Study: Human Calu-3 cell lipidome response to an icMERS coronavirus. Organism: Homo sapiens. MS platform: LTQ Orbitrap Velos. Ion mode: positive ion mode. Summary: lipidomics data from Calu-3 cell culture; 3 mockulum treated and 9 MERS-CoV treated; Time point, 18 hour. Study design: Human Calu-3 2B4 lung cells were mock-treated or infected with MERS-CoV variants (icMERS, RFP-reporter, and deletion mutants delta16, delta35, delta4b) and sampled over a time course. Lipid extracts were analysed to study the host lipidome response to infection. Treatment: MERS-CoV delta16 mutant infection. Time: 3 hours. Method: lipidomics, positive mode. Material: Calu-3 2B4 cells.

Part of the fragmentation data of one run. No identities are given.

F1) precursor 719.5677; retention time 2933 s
#	peak_mz	intensity %
1	183.9962	100
2	483.4796	4
3	701.6154	20

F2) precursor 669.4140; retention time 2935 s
#	peak_mz	intensity %
1	283.2846	10
2	295.3567	14
3	311.3129	11
4	435.1887	7
5	463.3161	7
6	469.5042	6
7	571.5189	9
8	579.3287	8
9	607.6421	8
10	609.6332	13
11	611.3444	96
12	613.3989	7
13	633.6337	6
14	635.4448	6
15	650.4961	9
16	651.6556	100
17	652.5482	48
18	658.6321	8

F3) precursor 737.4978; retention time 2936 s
#	peak_mz	intensity %
1	184.1110	28
2	347.0839	17
3	482.3553	42
4	483.4662	69
5	531.2278	18
6	552.6298	19
7	596.5886	94
8	613.5297	26
9	623.7348	30
10	639.6798	78
11	661.4396	42
12	663.6058	17
13	677.6133	34
14	678.6827	96
15	679.5696	41
16	701.5828	24
17	719.5320	100
18	720.5190	29

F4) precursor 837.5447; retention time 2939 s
#	peak_mz	intensity %
1	463.5385	6
2	481.2796	7
3	499.3059	12
4	573.4581	6
5	577.5218	14
6	581.4089	4
7	626.6727	4
8	651.5680	5
9	652.6597	60
10	696.5240	9
11	752.5585	100
12	755.5524	4
13	763.4858	15
14	778.7211	12
15	779.7365	4
16	794.9324	5
17	819.5761	33
18	820.3288	7

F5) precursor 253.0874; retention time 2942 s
#	peak_mz	intensity %
1	59.0329	28
2	111.1056	4
3	123.1038	7
4	138.0817	7
5	169.0644	8
6	175.0968	5
7	177.0579	6
8	178.1576	7
9	189.2036	6
10	193.0695	35
11	194.0963	4
12	195.0234	78
13	196.1747	16
14	207.1241	10
15	211.0188	72
16	217.2546	10
17	235.1621	100
18	236.2626	18

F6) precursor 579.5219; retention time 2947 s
#	peak_mz	intensity %
1	123.1036	7
2	135.0617	10
3	149.0961	8
4	151.0877	8
5	239.2109	49
6	240.2149	39
7	241.2300	7
8	247.3015	14
9	248.2285	15
10	265.2566	80
11	266.2693	100
12	267.2937	12
13	321.3345	17
14	322.3105	27
15	504.5797	24
16	505.6125	7
17	561.5877	14
18	562.4959	7

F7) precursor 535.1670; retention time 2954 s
#	peak_mz	intensity %
1	229.2176	3
2	447.4695	4
3	450.5469	4
4	453.1094	5
5	461.1859	3
6	473.7300	4
7	475.2577	13
8	476.5558	6
9	477.5479	8
10	479.2156	5
11	489.4883	5
12	493.4971	5
13	499.5372	7
14	500.4736	3
15	516.7577	21
16	517.5070	100
17	518.4873	19
18	527.3097	3

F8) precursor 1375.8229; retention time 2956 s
#	peak_mz	intensity %
1	366.2466	34
2	539.4841	48
3	651.7260	72
4	773.9883	34
5	786.7291	40
6	849.7904	33
7	860.7340	39
8	881.7666	93
9	907.8120	43
10	1010.8467	39
11	1046.6001	47
12	1143.7605	34
13	1164.7604	42
14	1230.0604	46
15	1337.8916	44
16	1344.8491	75
17	1356.9291	100
18	1357.9337	69

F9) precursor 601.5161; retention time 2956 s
#	peak_mz	intensity %
1	91.0537	19
2	93.0694	44
3	95.0850	63
4	97.1007	24
5	105.0693	13
6	107.0851	33
7	109.1008	45
8	119.0852	11
9	121.1011	38
10	123.1166	30
11	135.1165	34
12	145.1021	15
13	159.1161	14
14	177.1629	10
15	239.2367	12
16	313.2728	86
17	341.3040	57
18	601.5237	100

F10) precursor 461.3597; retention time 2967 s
#	peak_mz	intensity %
1	83.0395	5
2	85.0251	36
3	99.0598	40
4	113.0257	10
5	141.0178	76
6	148.9159	13
7	155.0609	69
8	167.0191	3
9	289.0638	100
10	301.2983	2
11	303.0858	97
12	307.1252	42
13	321.1434	33
14	443.4289	4

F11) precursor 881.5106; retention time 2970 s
#	peak_mz	intensity %
1	184.0729	22
2	268.9793	3
3	286.9897	100
4	305.0002	5
5	463.2184	3
6	625.2698	2
7	719.4580	2
8	881.5099	51

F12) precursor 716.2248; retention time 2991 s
#	peak_mz	intensity %
1	147.0651	4
2	149.0445	7
3	184.0729	29
4	207.0316	4
5	221.0837	5
6	223.0634	13
7	225.0421	7
8	237.0788	61
9	266.9983	15
10	281.0504	27
11	285.0091	17
12	299.0608	12
13	311.0976	3
14	341.0171	51
15	355.0689	100
16	359.0279	25
17	371.1005	6
18	429.0877	17

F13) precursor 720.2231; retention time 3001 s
#	peak_mz	intensity %
1	184.0728	100
2	185.0766	16

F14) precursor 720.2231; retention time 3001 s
#	peak_mz	intensity %
1	183.9617	100
2	184.9613	19
3	186.0255	3
4	357.0978	4
5	359.0235	3
6	372.0891	3
7	373.0912	5
8	430.0978	4
9	431.0775	18
10	432.0944	8
11	433.1001	13
12	447.1307	8
13	448.2020	4
14	449.1381	6
15	655.1410	4
16	670.1775	5
17	671.1360	21
18	685.1949	15

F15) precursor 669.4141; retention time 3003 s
#	peak_mz	intensity %
1	295.2121	6
2	475.5314	7
3	483.5663	8
4	507.6118	6
5	544.6806	5
6	545.6759	9
7	555.4413	5
8	581.3662	5
9	609.1733	13
10	611.3775	100
11	624.7386	8
12	633.6602	11
13	634.5618	6
14	641.8174	5
15	643.2158	7
16	650.8075	20
17	651.6376	55
18	652.5537	9

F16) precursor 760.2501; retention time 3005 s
#	peak_mz	intensity %
1	183.9932	100
2	184.8808	4
3	575.5493	15
4	619.5831	9
5	701.4357	4
6	717.4928	13
7	741.6447	4
8	742.7073	5

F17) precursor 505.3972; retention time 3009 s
#	peak_mz	intensity %
1	235.0982	5
2	281.1541	6
3	283.1708	5
4	343.1389	3
5	417.2837	11
6	420.4014	4
7	429.3711	7
8	431.4220	4
9	435.4940	6
10	445.3393	17
11	447.3841	10
12	459.5555	8
13	463.3887	3
14	469.4712	7
15	487.5115	100
16	488.4863	19
17	489.4069	4
18	497.0473	17

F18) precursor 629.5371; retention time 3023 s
#	peak_mz	intensity %
1	203.1320	3
2	204.2028	3
3	269.2048	5
4	270.1943	6
5	341.3122	66
6	342.3066	100
7	343.2934	38
8	344.2472	2
9	396.3380	2

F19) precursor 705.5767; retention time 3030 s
#	peak_mz	intensity %
1	124.9996	3
2	184.0729	100
3	185.0765	27
4	186.0773	11

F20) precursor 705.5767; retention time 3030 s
#	peak_mz	intensity %
1	184.0091	100
2	184.9640	26
3	185.9707	9
4	686.6661	6
5	687.6332	11

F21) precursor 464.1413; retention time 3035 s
#	peak_mz	intensity %
1	147.0651	15
2	149.0446	16
3	151.0410	8
4	223.0637	5
5	225.0391	3
6	225.0599	3
7	232.1151	2
8	289.8703	3
9	290.0379	3
10	326.9881	3
11	341.0167	20
12	342.0183	19
13	343.0147	100
14	359.0288	9
15	360.0286	9
16	361.0252	60
17	431.0849	31
18	434.1732	3

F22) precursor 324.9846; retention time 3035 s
#	peak_mz	intensity %
1	167.0244	8
2	177.1351	7
3	183.2270	6
4	193.1625	7
5	199.2180	5
6	205.1512	7
7	227.1495	6
8	262.3001	6
9	265.1737	26
10	267.2320	16
11	279.2656	6
12	281.9851	9
13	283.2749	13
14	288.2315	5
15	302.7472	6
16	306.3312	26
17	307.3328	100
18	308.3328	12

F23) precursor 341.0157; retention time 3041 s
#	peak_mz	intensity %
1	81.0357	4
2	85.0435	2
3	95.0855	8
4	97.0343	5
5	109.1199	6
6	111.0749	3
7	123.1077	5
8	137.1052	3
9	249.2715	3
10	285.2890	19
11	323.2893	3
12	325.0074	100

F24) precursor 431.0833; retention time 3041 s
#	peak_mz	intensity %
1	341.0713	19
2	342.0944	21
3	343.0535	100
4	361.0282	9

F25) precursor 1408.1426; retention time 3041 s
#	peak_mz	intensity %
1	98.9838	5
2	124.9996	15
3	184.0729	100
4	185.0765	13
5	186.0773	3

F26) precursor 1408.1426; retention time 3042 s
#	peak_mz	intensity %
1	685.6755	3
2	686.6973	3
3	703.7430	98
4	704.6558	100
5	705.6077	26
6	717.6852	3
7	718.6757	5
8	886.7397	55
9	887.7216	80
10	888.6759	24

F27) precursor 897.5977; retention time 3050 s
#	peak_mz	intensity %
1	528.4653	20
2	615.7173	18
3	637.5730	45
4	703.7269	91
5	712.7183	18
6	713.8079	16
7	811.0073	21
8	811.6592	25
9	821.6576	13
10	837.6555	39
11	839.8287	47
12	843.6330	17
13	852.8741	13
14	861.6506	12
15	865.5333	24
16	879.8449	100
17	880.7213	21
18	889.3630	16

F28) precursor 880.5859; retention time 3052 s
#	peak_mz	intensity %
1	184.0197	9
2	348.0337	2
3	538.6605	7
4	556.5624	100
5	667.5907	2
6	695.5680	3
7	707.4543	2
8	717.9871	2
9	718.6422	11
10	726.6429	3
11	793.5074	38
12	794.5696	11
13	820.5118	3
14	821.5849	18
15	822.4845	8
16	862.5734	12
17	863.3129	8

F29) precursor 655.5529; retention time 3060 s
#	peak_mz	intensity %
1	157.1033	17
2	159.1149	26
3	160.0690	19
4	175.1839	19
5	185.1005	18
6	201.0963	20
7	225.1966	18
8	267.2191	21
9	341.3069	24
10	342.3699	44
11	343.3075	19
12	369.3198	31
13	370.2121	30
14	371.4572	36
15	595.5198	20
16	597.6474	39
17	637.6376	100
18	638.5421	49

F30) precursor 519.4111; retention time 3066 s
#	peak_mz	intensity %
1	109.1010	2
2	264.2679	100
3	265.2713	98

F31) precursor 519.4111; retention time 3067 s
#	peak_mz	intensity %
1	222.9977	4
2	264.1937	100
3	265.2080	99
4	272.1489	9
5	273.2322	4
6	309.3549	4
7	351.3475	3
8	393.1364	4
9	459.1323	10
10	461.4109	14
11	475.4599	4
12	477.2196	4
13	483.4439	4
14	491.4854	4
15	501.4425	72
16	502.4424	19
17	503.2931	4
18	510.6726	4

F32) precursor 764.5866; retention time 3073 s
#	peak_mz	intensity %
1	124.9993	2
2	184.0728	100
3	185.0766	2
4	337.2715	5
5	579.5247	7
6	623.5023	12
7	666.4578	13

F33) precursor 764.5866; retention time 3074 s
#	peak_mz	intensity %
1	183.9604	7
2	577.5577	7
3	578.5814	7
4	579.5500	38
5	623.5204	40
6	666.5118	8
7	706.5563	100

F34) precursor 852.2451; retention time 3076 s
#	peak_mz	intensity %
1	281.0453	12
2	282.9955	7
3	355.0765	46
4	356.0736	18
5	357.0378	32
6	371.0912	12
7	373.0878	13
8	429.0894	8
9	430.1206	7
10	431.0313	12
11	445.0991	13
12	446.1357	9
13	447.1160	15
14	503.0751	9
15	505.0900	11
16	579.1835	9
17	816.2610	22
18	817.1954	100

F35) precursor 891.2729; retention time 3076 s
#	peak_mz	intensity %
1	287.0226	7
2	606.2796	8
3	627.7061	12
4	629.6097	10
5	708.4584	15
6	728.5734	100
7	729.6476	78
8	730.5567	8
9	803.8256	17
10	831.7169	7
11	832.5695	16
12	833.5476	7
13	837.8199	7
14	844.7747	7
15	849.1468	8
16	855.8343	11
17	872.8459	18
18	873.7500	34

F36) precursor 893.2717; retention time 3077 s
#	peak_mz	intensity %
1	497.4774	26
2	609.5301	24
3	706.6856	41
4	718.3312	29
5	728.7197	52
6	729.7029	100
7	768.5554	29
8	772.4461	29
9	773.7203	23
10	778.6975	22
11	817.0569	28
12	833.7638	26
13	834.8679	22
14	835.8066	31
15	851.6251	26
16	874.9404	63
17	875.8232	92
18	876.6094	27

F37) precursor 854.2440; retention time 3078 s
#	peak_mz	intensity %
1	282.9768	6
2	342.9529	7
3	355.0562	20
4	356.0397	21
5	357.0369	40
6	358.0887	15
7	359.1569	11
8	371.1334	6
9	373.0887	15
10	431.1132	8
11	447.1336	11
12	448.1744	8
13	505.1036	10
14	506.1010	6
15	507.1542	7
16	795.5160	10
17	818.4417	26
18	819.1741	100

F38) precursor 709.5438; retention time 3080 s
#	peak_mz	intensity %
1	124.9996	2
2	184.0729	100
3	185.0765	35
4	186.0773	26
5	187.0807	3

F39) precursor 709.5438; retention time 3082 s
#	peak_mz	intensity %
1	183.9892	100
2	184.9784	37
3	185.9777	26
4	186.9975	3

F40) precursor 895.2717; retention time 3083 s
#	peak_mz	intensity %
1	283.0254	27
2	286.9247	44
3	613.6131	100
4	635.7039	36
5	653.5977	15
6	709.7111	4
7	710.7089	3
8	728.6743	8
9	731.7449	3
10	793.6247	24
11	794.6528	24
12	808.0692	6
13	810.6635	5
14	815.5596	4
15	835.6268	12
16	836.7684	6
17	876.6783	7
18	877.7877	16

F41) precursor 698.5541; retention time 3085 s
#	peak_mz	intensity %
1	264.2361	7
2	272.1956	2
3	506.5218	6
4	518.5196	100
5	520.5545	15
6	536.5137	31
7	639.4276	3

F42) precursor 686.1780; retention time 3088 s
#	peak_mz	intensity %
1	149.0450	2
2	184.0730	28
3	207.0318	8
4	223.0634	60
5	225.0425	13
6	264.2678	2
7	266.9984	12
8	281.0506	61
9	285.0092	13
10	297.0817	6
11	299.0609	31
12	341.0171	16
13	355.0691	100
14	359.0280	7
15	371.1006	5
16	429.0878	19

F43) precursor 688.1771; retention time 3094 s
#	peak_mz	intensity %
1	184.0729	100
2	207.0318	21
3	223.0635	41
4	225.0431	35
5	227.0391	10
6	266.9984	17
7	281.0505	56
8	282.0509	21
9	283.0478	32
10	285.0095	17
11	287.0062	12
12	299.0609	29
13	300.0615	10
14	301.0586	17
15	343.0151	13
16	355.0692	25
17	356.0691	13
18	357.0672	30

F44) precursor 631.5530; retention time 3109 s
#	peak_mz	intensity %
1	145.0300	12
2	163.0878	19
3	175.1022	12
4	189.1091	12
5	201.1645	12
6	267.2580	20
7	268.2693	19
8	271.2417	14
9	272.2411	18
10	289.2721	24
11	290.2534	27
12	341.3696	11
13	342.3792	13
14	345.3394	65
15	346.3366	100
16	347.3340	23
17	556.6219	21
18	613.5994	12

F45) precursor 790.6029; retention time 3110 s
#	peak_mz	intensity %
1	184.0011	14
2	603.6273	3
3	604.6924	6
4	605.6436	51
5	649.5924	37
6	692.5367	6
7	731.7463	5
8	732.6508	100
9	772.6793	4

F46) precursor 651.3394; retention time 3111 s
#	peak_mz	intensity %
1	181.1081	2
2	277.2178	13
3	295.2606	100
4	321.9960	50
5	341.3370	7
6	595.4995	3
7	631.8049	2
8	632.9752	9
9	634.2562	99

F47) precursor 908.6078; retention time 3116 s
#	peak_mz	intensity %
1	280.9435	4
2	282.9360	30
3	286.9788	5
4	364.2913	5
5	547.4292	4
6	548.4285	8
7	584.5018	5
8	627.5992	13
9	629.6480	22
10	630.7336	4
11	649.5340	100
12	667.6910	4
13	722.5178	20
14	754.7122	4
15	850.5774	5
16	872.8203	4
17	890.7628	20
18	891.7604	4

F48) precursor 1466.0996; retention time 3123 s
#	peak_mz	intensity %
1	732.6923	59
2	733.6748	100
3	734.6448	53
4	746.6633	9
5	747.6700	15
6	748.7483	8
7	915.7692	3
8	916.7344	6
9	917.7057	4
10	1407.2175	5

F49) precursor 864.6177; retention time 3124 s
#	peak_mz	intensity %
1	522.6748	8
2	540.5753	89
3	647.5077	2
4	653.6718	29
5	679.7251	34
6	702.6614	8
7	722.8697	3
8	754.6142	6
9	755.7252	2
10	763.6353	7
11	766.8365	3
12	777.8257	2
13	782.8262	3
14	804.8049	3
15	806.0252	8
16	806.6655	100
17	846.7941	17
18	847.7062	5

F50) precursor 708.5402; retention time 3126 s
#	peak_mz	intensity %
1	124.9995	6
2	184.0729	100
3	185.0766	27
4	186.0773	11

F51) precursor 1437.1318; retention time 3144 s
#	peak_mz	intensity %
1	705.6429	67
2	719.6436	4
3	732.6323	98
4	733.6311	2
5	746.6377	10
6	915.6646	100
7	916.6698	3

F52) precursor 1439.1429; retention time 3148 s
#	peak_mz	intensity %
1	705.6522	55
2	706.6434	73
3	707.6307	20
4	719.6862	3
5	720.6394	5
6	732.6097	92
7	733.5963	98
8	734.5933	26
9	746.6113	8
10	747.6190	10
11	748.6057	3
12	889.7764	2
13	915.6785	67
14	916.6761	100
15	917.6367	34
16	1379.2147	2

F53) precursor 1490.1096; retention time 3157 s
#	peak_mz	intensity %
1	732.6343	89
2	733.2665	3
3	746.6571	14
4	758.6537	100
5	772.6672	13
6	915.7256	5
7	941.6984	5
8	1431.1051	5

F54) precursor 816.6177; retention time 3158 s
#	peak_mz	intensity %
1	184.0048	23
2	628.6852	2
3	629.7275	14
4	630.7077	16
5	631.6940	100
6	633.6895	9
7	675.4178	8
8	718.6775	25
9	756.6971	9
10	757.6055	55
11	758.6664	29
12	773.5801	4
13	780.8917	2
14	798.8068	12
15	799.7786	10

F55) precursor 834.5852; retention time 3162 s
#	peak_mz	intensity %
1	184.0246	100
2	185.0140	26
3	186.0069	8
4	207.9290	8
5	627.6654	7
6	649.6149	38
7	736.5720	4
8	747.5378	15

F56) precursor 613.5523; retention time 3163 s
#	peak_mz	intensity %
1	171.0092	17
2	187.0121	11
3	199.1370	17
4	201.1455	9
5	203.0808	33
6	253.2100	11
7	269.1873	100
8	271.2379	24
9	287.2003	15
10	291.3185	9
11	309.3365	22
12	327.3407	16
13	343.2561	11
14	357.0457	9
15	381.4189	20
16	595.5604	60
17	596.4630	30
18	613.5488	81

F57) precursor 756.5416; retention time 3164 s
#	peak_mz	intensity %
1	183.9523	12
2	571.5146	3
3	572.4964	8
4	573.4958	15
5	695.5297	3
6	696.5426	37
7	697.4878	100
8	698.1575	3

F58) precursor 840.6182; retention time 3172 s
#	peak_mz	intensity %
1	579.4030	2
2	627.7424	2
3	629.6924	7
4	641.6912	3
5	653.7187	12
6	654.6949	14
7	655.6558	95
8	699.5135	2
9	755.6388	3
10	780.6812	2
11	781.6129	7
12	782.6652	100
13	822.4730	5

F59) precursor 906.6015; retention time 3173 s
#	peak_mz	intensity %
1	308.0564	12
2	355.0855	7
3	429.0377	11
4	478.4210	18
5	526.3474	63
6	527.4025	19
7	590.3621	8
8	591.3721	5
9	602.4241	5
10	650.4059	36
11	651.3881	10
12	822.4533	5
13	845.9453	12
14	846.6054	100
15	847.6102	29
16	888.7488	17
17	889.5681	16
18	890.9454	8

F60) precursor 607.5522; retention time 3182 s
#	peak_mz	intensity %
1	134.9832	11
2	137.0280	7
3	149.0354	7
4	151.0387	11
5	165.0981	8
6	247.2023	18
7	248.1931	24
8	249.1805	11
9	250.1834	7
10	265.2156	89
11	266.1873	100
12	267.1972	57
13	268.2089	37
14	321.2605	21
15	322.2723	24
16	323.2354	8
17	532.5632	22
18	533.5925	10

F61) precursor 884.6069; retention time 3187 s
#	peak_mz	intensity %
1	184.0217	7
2	309.9913	7
3	478.4268	15
4	502.5162	38
5	503.5175	9
6	504.4600	20
7	602.3910	7
8	603.4441	9
9	604.4375	8
10	605.7181	16
11	626.6325	8
12	627.5858	10
13	628.4109	50
14	699.5316	12
15	824.5901	100
16	825.6090	31
17	866.7245	24
18	867.7007	10

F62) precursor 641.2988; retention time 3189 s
#	peak_mz	intensity %
1	249.2694	4
2	267.2262	72
3	340.0359	30
4	621.9170	3
5	622.9261	3
6	624.2261	100

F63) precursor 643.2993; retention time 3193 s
#	peak_mz	intensity %
1	267.2726	38
2	268.3238	14
3	269.2781	16
4	340.0918	10
5	341.0208	3
6	342.0675	21
7	359.3658	6
8	625.1564	9
9	626.2231	100

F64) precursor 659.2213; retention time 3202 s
#	peak_mz	intensity %
1	163.0603	8
2	164.0596	2
3	165.0572	3
4	237.0791	100
5	238.0796	76
6	239.0756	57
7	240.0768	23
8	311.0973	4
9	312.0988	5
10	313.0950	5
11	314.0954	4

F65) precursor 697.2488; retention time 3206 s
#	peak_mz	intensity %
1	323.3244	17
2	333.3746	10
3	337.3030	10
4	340.0422	9
5	364.4116	24
6	365.3600	16
7	556.6265	8
8	571.7481	9
9	572.5861	100
10	573.5996	52
11	598.5984	21
12	599.5648	40
13	637.5157	8
14	639.6145	13
15	641.5173	8
16	678.6180	14
17	679.6929	79
18	680.5450	55

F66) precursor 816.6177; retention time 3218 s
#	peak_mz	intensity %
1	184.0000	15
2	457.3041	2
3	605.6537	100
4	617.6777	6
5	629.7013	13
6	630.6649	15
7	631.6584	95
8	675.6165	13
9	718.5628	22
10	756.5879	8
11	757.6152	48
12	758.6818	30
13	760.5615	2
14	773.6041	6
15	798.7278	10
16	799.7322	11

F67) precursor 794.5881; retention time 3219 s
#	peak_mz	intensity %
1	184.0493	100
2	185.0652	21
3	186.1158	9
4	463.4693	2
5	599.6230	2
6	607.8024	3
7	608.7927	3
8	609.7509	9
9	611.5480	3
10	651.6558	13
11	652.8441	10
12	653.6445	50
13	712.6290	27
14	735.6277	12
15	736.7738	3
16	751.6284	5
17	776.1082	3
18	776.8218	5

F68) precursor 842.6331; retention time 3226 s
#	peak_mz	intensity %
1	184.0648	57
2	342.4044	7
3	502.2809	3
4	560.3001	3
5	643.8475	4
6	655.6873	11
7	656.7108	14
8	657.7028	100
9	659.9158	4
10	688.6786	5
11	744.7117	3
12	755.6193	5
13	782.7073	10
14	783.5817	22
15	784.7089	50
16	806.6139	3
17	824.8375	15
18	825.6884	6

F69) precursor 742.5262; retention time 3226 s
#	peak_mz	intensity %
1	95.0851	4
2	109.1008	2
3	119.0852	3
4	124.9995	2
5	133.1010	2
6	146.9816	15
7	184.0729	100
8	203.1790	3
9	204.1827	2
10	313.2729	12
11	314.2766	16
12	315.2790	8
13	537.4863	8
14	559.4688	8
15	599.5012	2
16	600.5051	3
17	601.5083	28
18	683.4606	2

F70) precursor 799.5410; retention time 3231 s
#	peak_mz	intensity %
1	184.0077	3
2	194.9662	93
3	414.3101	4
4	415.4268	4
5	515.3075	5
6	600.6357	6
7	605.6416	86
8	606.7491	3
9	613.6227	3
10	614.6534	17
11	627.6254	100
12	628.6141	3
13	645.6097	8
14	674.6414	5
15	675.6619	4
16	739.7060	4
17	741.5852	9
18	781.7541	5

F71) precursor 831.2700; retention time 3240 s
#	peak_mz	intensity %
1	124.9995	4
2	146.9815	11
3	184.0728	100
4	626.5187	3
5	647.5025	3
6	648.5023	12
7	649.5071	6

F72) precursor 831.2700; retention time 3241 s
#	peak_mz	intensity %
1	183.9408	22
2	647.6365	4
3	648.5731	12
4	649.6165	7
5	745.6039	6
6	771.5491	8
7	772.5339	100
8	773.5185	49

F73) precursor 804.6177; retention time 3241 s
#	peak_mz	intensity %
1	95.0847	2
2	124.9994	4
3	146.9816	36
4	184.0729	100
5	313.2732	7
6	457.2016	2
7	489.2359	4
8	599.5010	10
9	605.5479	13
10	621.4837	62
11	649.5176	4
12	745.4751	6

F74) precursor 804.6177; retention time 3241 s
#	peak_mz	intensity %
1	184.0379	5
2	604.7487	2
3	605.6814	66
4	619.6109	3
5	621.5868	14
6	649.6235	24
7	744.8315	9
8	745.6386	90
9	746.6788	100
10	761.5039	8
11	786.7933	2
